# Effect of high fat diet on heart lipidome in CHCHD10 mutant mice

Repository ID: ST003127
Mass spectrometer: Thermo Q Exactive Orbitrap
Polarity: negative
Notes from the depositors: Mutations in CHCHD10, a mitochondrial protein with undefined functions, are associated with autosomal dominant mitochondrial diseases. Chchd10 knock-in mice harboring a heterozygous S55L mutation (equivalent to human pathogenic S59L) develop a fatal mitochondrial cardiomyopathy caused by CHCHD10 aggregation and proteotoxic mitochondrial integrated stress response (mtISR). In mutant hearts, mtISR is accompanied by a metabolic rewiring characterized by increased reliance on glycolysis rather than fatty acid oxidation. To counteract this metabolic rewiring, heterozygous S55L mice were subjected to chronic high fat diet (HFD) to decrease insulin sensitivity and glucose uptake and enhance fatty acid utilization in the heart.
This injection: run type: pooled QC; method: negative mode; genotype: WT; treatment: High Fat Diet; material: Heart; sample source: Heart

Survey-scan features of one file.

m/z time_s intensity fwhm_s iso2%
1247.3092 1204 2.1e5 9 -
786.5269 1204 1.8e5 11 -
1496.1063 1204 1.4e5 11 105
1034.7379 1204 1.3e5 6 -
782.5693 1204 1.2e5 15 -
1521.1072 1204 1.1e5 11 -
968.5840 1204 1.1e5 21 -
473.2823 1204 1.0e5 12 -
820.5841 1206 8.4e5 12 -
1522.1204 1206 6.2e5 9 53
1532.1618 1206 2.2e5 11 47
828.5188 1206 2.1e5 11 -
1544.1033 1206 2.0e5 14 -
767.6068 1206 9.4e4 8 -
850.5600 1206 8.9e4 12 -
1464.1014 1206 8.2e4 8 -
1490.1162 1208 5.1e5 8 42
1512.1003 1208 1.7e5 8 -
1178.7812 1208 1.2e5 11 -
824.6190 1208 1.1e5 14 -
931.4910 1208 1.0e5 9 -
897.5154 1208 8.6e4 8 -
892.4857 1208 8.3e4 11 -
892.6428 1209 4.4e5 11 -
807.5501 1209 4.2e5 9 -
829.5345 1209 4.1e5 12 -
908.6384 1209 3.8e5 12 -
880.5308 1209 2.5e5 12 -
1008.7219 1209 1.8e5 8 -
874.5084 1209 1.5e5 9 -
1520.1045 1209 1.4e5 21 -
931.6392 1209 9.2e4 9 -
582.5102 1209 8.5e4 8 -
868.6442 1210 6.9e5 11 18
976.6958 1210 2.6e5 9 -
820.5473 1210 2.4e5 12 -
790.5710 1210 2.2e5 24 -
943.6726 1210 1.7e5 8 -
802.5164 1210 1.5e5 12 -
844.4813 1210 1.5e5 11 -
688.5285 1210 9.8e4 11 -
892.6788 1210 9.4e4 6 -
1538.1168 1210 8.7e4 11 -
714.5452 1212 3.8e5 9 -
760.5657 1212 2.5e5 11 -
864.6149 1212 1.2e5 10 -
1516.1312 1212 9.4e4 9 -
820.6125 1214 2.6e5 9 -
914.6097 1214 2.6e5 10 -
790.5995 1215 7.4e5 12 -
838.5598 1215 5.3e5 13 -
698.5496 1215 4.8e5 10 18
1586.9519 1215 2.8e5 12 39
1152.7626 1215 2.6e5 10 31
838.6332 1215 2.0e5 12 -
855.5474 1215 1.4e5 12 -
863.6108 1215 1.1e5 10 -
1161.7357 1216 8.8e5 20 31
816.6126 1216 6.7e5 11 -
857.6754 1216 5.9e5 12 20
910.6552 1216 5.4e5 12 -
1369.8580 1216 2.0e5 13 39
917.6582 1216 9.2e4 9 -
231.9315 1218 6.1e5 38 -
807.6158 1218 4.0e5 7 37
866.6285 1218 2.4e5 10 -
979.6939 1218 2.4e5 6 -
868.6060 1218 2.1e5 13 32
755.5792 1218 2.1e5 14 -
265.1476 1218 2.0e5 15 -
1277.7203 1218 1.8e5 13 -
953.6210 1218 1.8e5 8 -
632.8857 1218 1.4e5 18 -
1193.7400 1218 1.4e5 16 -
1271.7023 1218 9.9e4 9 -
1225.7050 1218 9.8e4 12 -
1220.7569 1218 8.6e4 7 -
634.8812 1219 3.4e5 26 32
757.6188 1219 3.4e5 12 -
297.1528 1219 3.2e5 22 -
835.6379 1219 3.0e5 8 -
834.6356 1219 2.9e5 8 -
896.5780 1219 2.2e5 9 36
933.0373 1219 1.9e5 6 -
326.1874 1219 1.9e5 16 -
869.6782 1219 1.8e5 8 -
736.5662 1219 1.7e5 7 -
593.3716 1219 1.5e5 8 -
852.6548 1219 1.3e5 8 -
681.5265 1219 1.1e5 8 -
993.2051 1219 9.5e4 9 -
606.3800 1219 8.2e4 9 -
602.8914 1221 2.0e5 14 24
633.8847 1221 1.7e5 17 -
601.8952 1221 9.5e4 13 -
1575.2284 1222 2.7e5 6 -
808.5849 1222 2.4e5 9 -
340.2029 1222 1.4e5 17 -
960.6667 1222 1.2e5 4 -
826.5609 1222 8.3e4 25 -
